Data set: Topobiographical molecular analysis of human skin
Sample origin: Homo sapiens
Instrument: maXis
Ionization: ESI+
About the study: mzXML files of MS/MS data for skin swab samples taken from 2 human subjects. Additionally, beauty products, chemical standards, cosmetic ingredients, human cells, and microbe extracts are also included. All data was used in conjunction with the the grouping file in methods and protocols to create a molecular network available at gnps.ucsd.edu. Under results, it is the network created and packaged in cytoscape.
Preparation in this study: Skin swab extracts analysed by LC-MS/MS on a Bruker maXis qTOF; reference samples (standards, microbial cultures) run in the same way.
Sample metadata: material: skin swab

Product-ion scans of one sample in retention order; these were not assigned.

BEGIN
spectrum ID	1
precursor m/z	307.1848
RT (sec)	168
#mass/charge,intensity
90.963,37
109.024,42
135.079,42
139.005,42
181.048,100
182.049,60
204.812,42
206.163,37
207.103,42
221.050,37
273.122,42
289.136,58
289.219,37
291.200,42
END

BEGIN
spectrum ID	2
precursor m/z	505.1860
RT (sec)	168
#mass/charge,intensity
123.046,51
140.041,47
145.049,45
177.159,100
181.048,89
213.181,55
229.092,49
249.082,60
249.109,65
265.106,71
293.131,62
360.071,47
432.109,53
503.115,51
END

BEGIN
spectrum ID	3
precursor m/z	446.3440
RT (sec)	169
#mass/charge,intensity
103.075,23
133.084,21
147.102,21
177.111,27
191.129,19
233.077,13
235.152,10
239.084,12
297.189,11
341.215,9
385.243,10
429.268,100
430.272,24
431.279,11
END

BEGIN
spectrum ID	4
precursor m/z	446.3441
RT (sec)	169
#mass/charge,intensity
103.075,19
133.086,33
147.102,30
151.110,7
177.111,22
221.136,9
239.096,9
253.160,7
297.184,7
309.187,10
353.220,7
429.270,100
430.271,26
444.163,12
END

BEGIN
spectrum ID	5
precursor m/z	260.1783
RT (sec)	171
#mass/charge,intensity
135.051,18
145.053,16
160.062,100
171.100,49
172.061,32
188.058,23
189.109,18
198.075,20
207.103,18
207.138,16
209.153,22
227.127,25
245.139,30
258.167,27
END

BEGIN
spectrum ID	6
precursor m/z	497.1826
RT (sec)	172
#mass/charge,intensity
138.029,3
140.046,3
153.054,6
171.063,3
181.049,100
182.053,7
199.059,9
267.159,3
303.084,2
325.090,12
326.095,3
337.111,5
343.101,15
344.104,4
END

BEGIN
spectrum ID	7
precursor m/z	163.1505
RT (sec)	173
#mass/charge,intensity
100.994,7
101.096,22
103.049,7
104.057,7
105.032,38
107.070,100
108.072,17
115.052,7
119.054,10
128.061,9
131.050,10
132.083,7
145.121,15
151.068,7
END

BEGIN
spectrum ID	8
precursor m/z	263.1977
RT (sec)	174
#mass/charge,intensity
100.991,3
145.014,6
154.076,9
163.027,7
182.106,100
184.104,10
201.080,7
217.049,6
219.090,7
227.166,5
235.062,6
237.100,6
243.123,10
261.107,5
END

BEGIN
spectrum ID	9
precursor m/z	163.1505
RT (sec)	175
#mass/charge,intensity
89.059,13
101.096,32
103.057,8
105.034,33
106.036,6
107.070,100
108.073,17
119.089,5
123.078,5
128.058,5
143.104,5
145.018,5
151.069,7
160.080,6
END

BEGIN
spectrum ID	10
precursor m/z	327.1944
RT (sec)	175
#mass/charge,intensity
101.098,11
103.054,10
107.071,32
122.036,5
133.064,12
137.060,35
145.067,8
151.074,7
163.074,42
163.132,100
164.135,9
293.212,8
295.130,8
325.194,15
END

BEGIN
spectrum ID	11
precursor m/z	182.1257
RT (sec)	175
#mass/charge,intensity
101.096,1
107.070,13
154.073,3
163.028,1
163.132,100
164.136,8
180.158,1
END

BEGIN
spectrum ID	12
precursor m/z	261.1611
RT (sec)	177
#mass/charge,intensity
97.101,8
125.095,49
135.079,12
153.090,7
155.069,7
171.101,48
172.102,8
189.112,48
209.151,16
210.155,9
227.127,100
227.163,15
245.138,89
246.141,10
END

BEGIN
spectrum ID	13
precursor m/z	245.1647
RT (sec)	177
#mass/charge,intensity
97.102,10
107.049,11
107.084,15
125.095,100
141.090,17
143.105,24
149.098,15
153.091,10
163.147,10
167.109,11
171.101,91
189.111,80
227.126,51
237.102,12
END

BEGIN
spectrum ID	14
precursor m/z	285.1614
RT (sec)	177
#mass/charge,intensity
157.099,100
157.117,55
181.088,60
183.099,74
188.082,53
205.077,55
207.106,77
209.152,66
214.082,60
217.116,53
248.069,53
251.129,55
279.111,55
283.147,87
END

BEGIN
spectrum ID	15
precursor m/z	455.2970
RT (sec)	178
#mass/charge,intensity
143.142,100
161.153,35
162.155,16
163.060,14
179.002,10
239.088,68
240.089,24
247.085,10
253.045,9
259.084,10
290.108,9
291.119,13
316.049,9
453.235,33
END

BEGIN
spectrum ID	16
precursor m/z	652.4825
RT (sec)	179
#mass/charge,intensity
307.156,9
309.164,12
311.120,10
337.104,100
337.164,9
338.109,38
346.196,9
353.193,11
365.139,10
369.226,10
370.222,9
381.189,8
412.113,9
487.184,8
END

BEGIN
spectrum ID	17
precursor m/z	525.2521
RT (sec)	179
#mass/charge,intensity
109.066,9
111.026,9
151.040,39
169.048,18
228.126,9
281.158,9
295.083,12
313.090,17
314.093,10
341.132,9
365.135,100
366.140,16
436.170,9
481.173,11
END

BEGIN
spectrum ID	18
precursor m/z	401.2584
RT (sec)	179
#mass/charge,intensity
137.094,10
185.113,69
203.066,9
224.058,10
239.090,100
240.096,20
241.077,9
243.093,9
255.073,9
275.169,10
330.110,9
353.111,9
399.170,12
399.304,12
END

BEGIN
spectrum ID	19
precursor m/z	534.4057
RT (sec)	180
#mass/charge,intensity
103.074,13
133.084,29
147.102,18
177.112,34
191.125,11
221.137,19
235.155,15
265.168,12
279.176,11
297.190,13
307.150,18
517.321,100
518.324,27
519.321,18
END

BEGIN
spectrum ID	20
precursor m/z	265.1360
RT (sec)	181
#mass/charge,intensity
102.047,14
115.053,28
128.061,12
145.064,21
147.043,12
173.059,82
190.063,43
203.068,15
205.085,100
206.089,12
209.116,16
217.086,42
235.094,14
249.147,13
END

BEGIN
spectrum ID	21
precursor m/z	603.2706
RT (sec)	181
#mass/charge,intensity
181.046,78
261.032,48
265.107,98
289.099,72
291.119,48
307.150,89
331.112,100
337.155,50
365.132,66
402.149,53
441.144,58
508.161,47
519.164,66
519.663,67
END

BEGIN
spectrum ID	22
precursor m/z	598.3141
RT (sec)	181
#mass/charge,intensity
167.071,16
173.061,11
180.086,14
190.060,17
205.085,43
206.088,10
217.085,14
219.099,10
235.096,26
265.107,100
266.111,13
383.144,13
401.161,33
419.169,10
END

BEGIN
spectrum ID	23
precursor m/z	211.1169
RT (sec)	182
#mass/charge,intensity
105.033,59
109.101,43
119.083,39
121.062,37
121.097,35
123.078,38
133.101,63
137.092,33
145.104,34
149.059,100
151.113,57
167.070,74
209.081,77
209.118,38
END

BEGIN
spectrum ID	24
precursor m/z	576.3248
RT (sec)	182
#mass/charge,intensity
209.049,16
227.057,20
228.064,15
245.068,37
263.082,30
263.121,13
337.102,26
365.136,34
367.199,16
387.173,12
389.184,100
390.188,32
391.198,18
415.161,16
END

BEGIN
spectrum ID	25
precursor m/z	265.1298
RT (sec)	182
#mass/charge,intensity
103.055,22
121.096,20
128.112,18
173.056,25
190.059,23
205.087,27
207.098,20
209.045,19
209.116,28
217.083,25
231.135,26
247.134,23
249.145,33
263.126,100
END

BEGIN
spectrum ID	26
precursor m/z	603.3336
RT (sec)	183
#mass/charge,intensity
167.068,6
209.048,29
227.059,34
235.096,8
245.069,37
263.079,19
265.143,12
291.121,7
365.141,10
395.197,11
401.155,6
415.163,100
416.168,30
417.170,9
END

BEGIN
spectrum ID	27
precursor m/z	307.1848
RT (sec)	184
#mass/charge,intensity
145.052,31
160.046,38
164.063,31
171.102,37
177.101,31
184.104,49
201.079,31
215.087,35
224.099,38
229.076,30
240.067,31
265.118,35
273.153,33
305.133,100
END

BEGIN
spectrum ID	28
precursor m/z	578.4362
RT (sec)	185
#mass/charge,intensity
103.075,15
133.085,17
147.101,34
181.051,18
264.126,18
265.107,16
265.141,17
267.154,31
330.107,17
337.101,37
365.135,57
395.205,14
561.349,100
562.356,20
END

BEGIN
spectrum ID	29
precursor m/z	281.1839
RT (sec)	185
#mass/charge,intensity
105.072,31
107.049,70
121.064,18
133.065,100
137.093,18
141.090,17
147.080,39
165.092,32
173.095,22
183.101,45
187.109,73
265.143,18
268.092,38
279.120,30
END

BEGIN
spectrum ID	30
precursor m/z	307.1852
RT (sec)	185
#mass/charge,intensity
117.068,50
152.047,50
165.042,50
176.094,63
189.090,63
193.094,50
214.083,63
218.125,61
222.104,50
225.963,59
245.116,52
253.102,78
267.080,59
305.136,100
END

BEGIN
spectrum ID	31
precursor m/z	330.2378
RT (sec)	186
#mass/charge,intensity
105.034,26
129.069,9
137.055,20
149.059,100
150.062,29
155.106,33
159.073,17
169.089,14
185.113,11
205.060,11
259.169,11
277.180,13
295.168,13
313.177,27
END

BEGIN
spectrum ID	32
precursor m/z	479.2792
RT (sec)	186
#mass/charge,intensity
105.069,22
107.049,100
108.050,14
137.060,17
153.066,13
187.113,26
265.139,34
266.147,16
267.159,13
281.153,64
282.158,23
331.151,14
357.161,17
367.153,13
END

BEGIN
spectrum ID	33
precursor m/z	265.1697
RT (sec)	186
#mass/charge,intensity
101.058,27
110.104,37
147.044,25
149.095,26
155.106,31
156.110,28
184.133,24
189.128,26
209.116,64
229.144,100
230.147,32
247.112,26
249.148,54
263.128,30
END

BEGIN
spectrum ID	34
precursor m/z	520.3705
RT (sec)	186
#mass/charge,intensity
103.075,31
147.046,36
147.101,59
191.072,44
223.099,17
235.100,39
267.125,17
279.125,43
323.148,19
367.176,19
485.278,100
486.278,29
503.287,29
504.289,18
END

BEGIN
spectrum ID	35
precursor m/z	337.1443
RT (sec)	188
#mass/charge,intensity
116.057,24
120.080,22
128.071,25
181.054,34
183.083,24
217.048,25
237.105,32
264.749,23
267.148,25
269.092,24
288.145,23
318.145,28
335.148,27
335.186,100
END

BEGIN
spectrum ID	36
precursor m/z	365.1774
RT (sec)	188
#mass/charge,intensity
149.064,23
151.070,17
163.072,19
165.084,20
177.106,19
243.099,23
244.099,20
248.138,100
262.116,20
267.171,23
285.095,22
290.126,20
296.100,18
363.178,27
END

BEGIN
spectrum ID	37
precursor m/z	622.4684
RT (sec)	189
#mass/charge,intensity
103.072,24
133.082,24
177.112,32
181.047,26
283.148,53
297.151,32
307.113,31
307.154,74
309.178,22
337.099,26
341.149,23
365.138,30
605.375,100
606.379,56
END

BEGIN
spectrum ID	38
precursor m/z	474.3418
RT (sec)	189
#mass/charge,intensity
111.083,38
133.062,46
133.084,54
147.099,55
149.057,54
177.111,45
179.085,39
205.108,97
261.112,76
265.160,46
297.146,85
429.271,100
457.264,49
459.280,57
END

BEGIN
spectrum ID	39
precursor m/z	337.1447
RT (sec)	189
#mass/charge,intensity
103.053,22
105.071,24
107.049,33
121.099,24
181.124,21
227.127,51
258.082,26
267.085,28
268.098,21
277.175,21
281.068,22
283.156,64
301.167,75
335.181,100
END

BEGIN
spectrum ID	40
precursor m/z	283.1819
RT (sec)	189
#mass/charge,intensity
95.085,41
105.073,44
137.098,48
159.084,44
183.099,43
199.169,41
227.112,41
245.112,61
247.167,56
249.150,54
253.085,100
254.083,80
263.166,67
281.139,44
END

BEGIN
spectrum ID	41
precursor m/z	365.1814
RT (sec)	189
#mass/charge,intensity
107.042,26
123.041,28
137.055,32
139.118,31
150.068,42
165.089,44
167.089,28
169.108,27
223.124,28
248.138,100
249.143,69
258.082,32
268.098,34
363.210,85
END

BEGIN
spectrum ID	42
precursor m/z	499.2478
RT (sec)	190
#mass/charge,intensity
141.076,29
181.047,41
223.130,28
229.100,29
250.924,31
283.151,50
297.117,29
325.173,31
329.204,31
337.103,100
338.107,30
338.160,28
496.265,32
497.237,36
END

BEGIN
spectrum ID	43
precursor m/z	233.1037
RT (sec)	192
#mass/charge,intensity
97.063,10
104.006,10
105.034,13
105.071,10
111.042,12
125.061,10
156.073,15
170.154,10
173.080,30
174.092,9
197.166,9
205.080,10
211.097,9
217.107,100
END

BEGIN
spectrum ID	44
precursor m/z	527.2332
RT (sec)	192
#mass/charge,intensity
110.035,2
125.059,5
140.047,2
153.054,15
154.061,3
155.065,2
181.049,100
182.052,9
185.080,19
186.082,2
199.059,13
325.091,10
343.102,19
344.106,2
END

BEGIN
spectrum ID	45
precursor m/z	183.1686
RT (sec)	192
#mass/charge,intensity
108.021,7
109.101,5
111.044,4
123.005,4
123.044,8
141.092,5
144.980,4
147.065,5
153.052,8
156.064,5
156.138,100
157.139,23
163.026,7
181.049,35
END

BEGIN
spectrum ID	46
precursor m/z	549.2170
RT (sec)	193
#mass/charge,intensity
125.059,6
181.047,8
197.013,6
233.077,13
234.081,6
234.104,4
319.138,4
337.104,100
337.217,4
338.107,30
339.065,4
339.113,5
339.146,5
365.141,5
END

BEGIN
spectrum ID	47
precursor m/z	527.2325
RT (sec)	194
#mass/charge,intensity
181.049,100
182.051,14
185.080,16
207.098,9
303.120,7
319.151,11
325.093,25
325.678,7
343.103,21
423.126,10
425.138,7
493.308,7
524.272,7
525.277,7
END

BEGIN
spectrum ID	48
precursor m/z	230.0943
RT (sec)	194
#mass/charge,intensity
105.032,31
106.037,7
149.059,100
150.063,17
178.998,5
196.137,3
196.179,3
197.010,4
207.053,5
211.096,51
211.133,4
211.166,5
212.100,22
213.104,7
END

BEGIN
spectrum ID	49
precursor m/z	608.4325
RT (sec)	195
#mass/charge,intensity
103.075,36
147.102,33
191.075,27
235.099,28
279.126,19
323.150,9
365.135,11
367.179,10
455.236,9
573.330,100
574.328,29
575.332,16
576.331,8
592.346,12
END

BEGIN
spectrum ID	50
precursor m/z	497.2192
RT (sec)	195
#mass/charge,intensity
125.059,16
151.039,100
152.041,19
153.055,18
154.056,9
169.050,28
185.080,31
253.070,16
281.139,10
289.138,9
295.083,9
313.090,42
314.098,10
337.104,11
END

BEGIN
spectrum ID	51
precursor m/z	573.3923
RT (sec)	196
#mass/charge,intensity
147.048,10
147.102,7
151.039,6
181.049,6
191.073,10
193.075,6
233.080,15
235.101,14
249.113,7
261.106,10
337.105,13
365.136,100
366.137,18
570.268,6
END

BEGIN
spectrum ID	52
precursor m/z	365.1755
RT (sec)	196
#mass/charge,intensity
139.040,31
188.101,37
190.123,33
194.104,33
195.101,49
197.124,32
219.101,32
235.104,38
243.104,67
277.119,35
310.212,63
331.144,35
349.193,100
363.177,56
END

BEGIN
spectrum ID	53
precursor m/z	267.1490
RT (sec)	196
#mass/charge,intensity
121.025,25
145.097,24
151.074,29
159.119,24
161.061,23
163.081,23
187.083,25
222.098,24
229.118,31
243.053,28
245.046,37
249.146,76
250.161,25
265.142,100
END

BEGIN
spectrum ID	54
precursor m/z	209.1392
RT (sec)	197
#mass/charge,intensity
105.032,19
105.069,19
107.047,13
111.043,16
119.083,10
123.078,11
133.100,9
145.101,11
149.059,100
150.065,22
163.112,14
181.120,8
190.089,9
191.107,23
END

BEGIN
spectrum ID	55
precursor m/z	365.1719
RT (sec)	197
#mass/charge,intensity
105.032,30
143.107,31
165.089,49
195.097,76
214.085,49
233.096,35
237.105,30
239.077,39
250.093,41
251.125,100
286.107,35
292.158,34
309.169,67
363.175,55
END

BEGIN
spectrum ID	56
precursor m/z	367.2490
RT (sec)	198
#mass/charge,intensity
105.068,6
195.099,13
243.101,5
251.124,35
252.130,11
265.143,5
291.158,8
293.141,6
307.145,8
309.167,10
310.164,6
365.136,100
365.194,24
365.227,9
END

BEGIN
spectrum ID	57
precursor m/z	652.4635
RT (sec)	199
#mass/charge,intensity
103.076,8
147.047,9
147.102,13
191.074,16
191.127,8
235.100,10
279.122,8
337.105,100
337.165,8
338.109,11
351.213,15
499.313,7
617.353,29
618.358,10
END

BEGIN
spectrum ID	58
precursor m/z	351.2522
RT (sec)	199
#mass/charge,intensity
107.082,68
125.097,73
151.095,47
165.098,44
167.075,46
168.072,54
179.003,53
181.140,44
247.128,58
251.173,46
256.138,44
333.204,51
349.168,100
349.198,61
END

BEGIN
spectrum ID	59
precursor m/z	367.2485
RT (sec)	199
#mass/charge,intensity
166.094,4
187.080,4
195.101,9
207.066,4
225.116,4
251.124,27
252.127,5
265.141,6
291.157,6
309.166,16
331.184,4
349.197,5
365.136,100
365.196,15
END

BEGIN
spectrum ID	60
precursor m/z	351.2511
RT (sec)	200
#mass/charge,intensity
105.034,25
125.096,44
141.114,27
165.097,27
193.058,30
235.093,42
237.120,31
293.135,27
296.928,27
333.177,36
333.207,51
337.173,27
349.161,64
349.199,100
END

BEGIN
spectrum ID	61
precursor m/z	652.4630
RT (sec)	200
#mass/charge,intensity
145.066,7
147.046,9
204.005,7
235.100,17
335.183,9
337.104,100
337.167,9
338.106,38
367.058,7
601.596,7
613.711,9
617.354,10
642.878,11
649.579,7
END

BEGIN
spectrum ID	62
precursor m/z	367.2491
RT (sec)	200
#mass/charge,intensity
104.056,3
127.073,4
149.061,3
238.101,4
243.101,5
251.125,11
253.127,5
291.155,4
293.136,4
297.093,4
309.168,9
331.194,5
365.135,100
365.193,10
END

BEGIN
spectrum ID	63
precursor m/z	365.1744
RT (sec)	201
#mass/charge,intensity
125.059,25
155.035,26
156.040,25
165.093,25
179.000,36
210.075,26
237.117,25
243.096,32
251.122,100
293.132,36
306.689,26
309.171,61
319.050,60
363.170,32
END

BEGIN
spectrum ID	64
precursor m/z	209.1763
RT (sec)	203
#mass/charge,intensity
105.032,53
107.085,9
109.063,9
125.099,9
128.114,8
145.103,11
149.060,100
150.063,12
155.035,9
167.141,13
173.127,13
191.143,11
193.119,14
197.007,16
END

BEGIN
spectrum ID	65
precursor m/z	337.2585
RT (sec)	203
#mass/charge,intensity
93.068,15
133.090,17
159.064,15
163.079,18
181.050,17
184.096,15
221.073,15
222.139,16
257.093,17
275.206,18
311.062,16
313.110,25
319.189,26
335.181,100
END

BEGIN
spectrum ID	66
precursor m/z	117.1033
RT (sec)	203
#mass/charge,intensity
88.044,83
89.058,71
102.034,88
111.872,100
END

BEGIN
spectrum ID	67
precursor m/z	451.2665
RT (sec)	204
#mass/charge,intensity
111.044,13
127.076,4
155.070,15
173.080,29
217.107,100
218.111,10
235.118,4
261.133,16
323.169,7
345.155,9
389.181,14
433.207,59
434.208,15
435.210,4
END

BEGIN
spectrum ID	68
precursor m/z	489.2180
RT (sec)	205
#mass/charge,intensity
108.040,27
145.017,100
163.026,85
185.010,27
196.134,27
223.095,32
241.050,27
245.187,36
248.085,34
251.077,30
255.057,34
273.062,53
279.174,29
287.085,41
END

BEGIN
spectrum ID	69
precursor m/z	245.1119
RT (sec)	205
#mass/charge,intensity
107.086,9
111.042,15
119.084,14
133.055,9
133.115,9
163.029,11
181.062,70
191.142,14
202.111,23
205.124,11
207.139,9
209.153,100
210.155,23
226.150,10
END

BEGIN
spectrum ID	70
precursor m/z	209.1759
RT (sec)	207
#mass/charge,intensity
99.044,12
99.080,11
105.033,21
109.065,9
109.100,17
127.075,14
133.100,10
149.060,47
149.096,10
149.132,13
153.091,25
165.127,100
166.131,9
191.144,13
END

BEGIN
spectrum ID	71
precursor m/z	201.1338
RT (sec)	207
#mass/charge,intensity
101.059,44
111.043,100
113.093,10
129.054,61
136.044,10
137.096,15
139.110,25
140.048,9
146.023,9
155.099,13
160.986,12
165.088,9
181.119,10
183.099,11
END

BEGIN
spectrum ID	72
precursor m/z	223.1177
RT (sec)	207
#mass/charge,intensity
99.009,86
105.068,64
109.028,55
109.064,64
115.053,86
116.985,52
123.083,100
133.098,61
194.916,59
204.090,61
205.054,61
205.088,75
205.116,59
221.026,70
END

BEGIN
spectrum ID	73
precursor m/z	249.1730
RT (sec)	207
#mass/charge,intensity
95.048,50
135.012,37
143.085,43
145.033,45
147.080,39
147.121,50
159.044,46
195.050,45
195.083,100
199.091,45
203.060,43
215.093,50
237.062,39
240.083,48
END

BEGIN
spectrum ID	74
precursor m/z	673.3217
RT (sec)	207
#mass/charge,intensity
137.061,12
140.052,10
151.038,100
152.040,9
169.050,31
181.049,77
199.057,14
313.091,85
314.096,11
327.159,11
331.152,14
343.103,25
343.155,10
344.100,10
END

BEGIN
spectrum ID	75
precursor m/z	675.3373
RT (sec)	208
#mass/charge,intensity
151.039,100
152.041,14
163.076,13
169.050,9
170.057,8
181.050,15
189.089,15
203.103,9
313.090,67
314.093,9
327.156,19
337.105,23
363.174,9
365.136,43
END

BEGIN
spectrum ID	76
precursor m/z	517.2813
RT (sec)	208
#mass/charge,intensity
121.064,83
149.127,83
161.069,80
189.060,77
199.010,80
209.083,87
214.062,77
281.181,100
284.159,80
291.163,80
311.130,93
345.227,90
393.223,93
483.154,90
END

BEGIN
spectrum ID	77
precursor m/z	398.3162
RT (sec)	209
#mass/charge,intensity
103.075,100
129.091,57
133.086,46
147.102,61
172.117,22
173.119,37
185.116,25
191.128,34
217.142,22
235.172,27
239.091,33
361.206,22
363.255,20
381.248,80
END

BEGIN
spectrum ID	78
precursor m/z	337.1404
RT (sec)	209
#mass/charge,intensity
95.091,15
151.034,14
169.082,14
182.105,15
208.023,14
211.030,16
217.072,15
240.136,14
299.235,16
307.100,15
321.130,15
335.140,16
335.182,100
335.243,14
END

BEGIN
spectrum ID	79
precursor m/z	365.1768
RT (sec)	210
#mass/charge,intensity
142.060,42
145.100,68
156.109,39
165.093,55
169.020,39
182.081,42
185.110,37
203.111,37
211.063,54
243.098,75
265.099,37
269.117,37
329.208,41
363.181,100
END

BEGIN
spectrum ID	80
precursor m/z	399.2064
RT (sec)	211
#mass/charge,intensity
141.019,61
191.141,75
193.160,59
198.110,70
201.164,70
215.143,59
234.117,64
239.091,77
241.102,59
247.085,64
249.149,61
353.098,77
383.149,89
397.179,100
END

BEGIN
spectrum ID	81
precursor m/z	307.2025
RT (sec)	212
#mass/charge,intensity
103.054,8
107.048,61
131.048,100
132.052,14
133.065,31
135.080,8
147.079,11
159.081,15
171.080,12
173.096,21
187.112,36
189.128,21
213.125,19
273.147,8
END

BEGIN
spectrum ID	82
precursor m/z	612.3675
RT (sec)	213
#mass/charge,intensity
107.049,39
108.050,13
115.039,12
131.048,9
133.050,12
283.169,100
284.172,20
295.101,15
307.168,61
308.169,16
317.112,8
349.180,12
361.179,11
379.191,13
END

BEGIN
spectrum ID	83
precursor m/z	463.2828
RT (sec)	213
#mass/charge,intensity
107.049,70
131.048,37
133.064,21
173.060,21
187.111,15
283.168,64
284.171,16
307.167,100
308.172,24
331.171,19
349.178,83
350.179,22
373.176,41
391.189,26
END

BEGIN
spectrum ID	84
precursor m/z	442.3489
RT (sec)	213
#mass/charge,intensity
103.074,72
107.049,14
129.091,40
133.083,31
147.102,100
173.118,42
177.111,23
191.129,21
217.140,12
233.076,21
235.156,16
279.179,11
425.277,65
426.280,14
END

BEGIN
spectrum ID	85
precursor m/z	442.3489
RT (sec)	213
#mass/charge,intensity
103.075,79
129.090,60
133.088,58
147.102,79
148.103,35
161.117,27
173.116,76
177.111,37
233.077,76
373.185,28
409.199,27
411.231,28
425.278,100
426.275,44
END

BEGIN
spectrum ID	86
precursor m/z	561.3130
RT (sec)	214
#mass/charge,intensity
119.091,33
130.061,41
151.039,37
155.072,33
242.056,33
251.166,55
310.188,38
337.104,56
349.200,100
361.211,34
419.194,34
474.666,40
541.933,42
555.096,36
END

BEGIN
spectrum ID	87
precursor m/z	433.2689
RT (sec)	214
#mass/charge,intensity
107.049,48
131.049,36
147.079,21
149.058,19
187.113,23
189.126,12
203.072,14
236.101,12
307.169,100
308.172,40
349.181,28
361.178,49
379.189,13
419.191,17
END

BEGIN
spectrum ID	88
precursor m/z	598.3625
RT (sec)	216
#mass/charge,intensity
125.000,22
167.068,11
183.123,8
184.073,100
283.155,9
342.198,8
390.186,9
432.446,9
472.274,9
474.225,9
579.364,8
595.345,8
596.346,16
598.368,10
END

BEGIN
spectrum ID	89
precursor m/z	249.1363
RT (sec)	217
#mass/charge,intensity
107.086,100
115.056,86
117.073,82
133.065,75
155.060,82
169.074,82
175.051,79
189.060,93
189.098,96
193.119,93
211.100,89
218.107,79
227.050,86
227.095,86
END

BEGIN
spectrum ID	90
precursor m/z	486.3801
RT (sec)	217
#mass/charge,intensity
103.074,45
104.077,18
129.090,58
133.085,24
147.102,100
173.118,36
177.111,32
191.128,23
221.140,24
235.158,18
253.159,23
261.105,21
469.298,58
470.312,23
END

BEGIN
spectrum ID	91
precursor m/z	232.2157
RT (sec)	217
#mass/charge,intensity
105.033,16
106.085,100
107.091,7
113.964,8
127.106,7
171.136,32
172.141,9
175.077,7
198.110,8
200.077,8
211.097,8
214.177,17
217.106,30
220.144,8
END
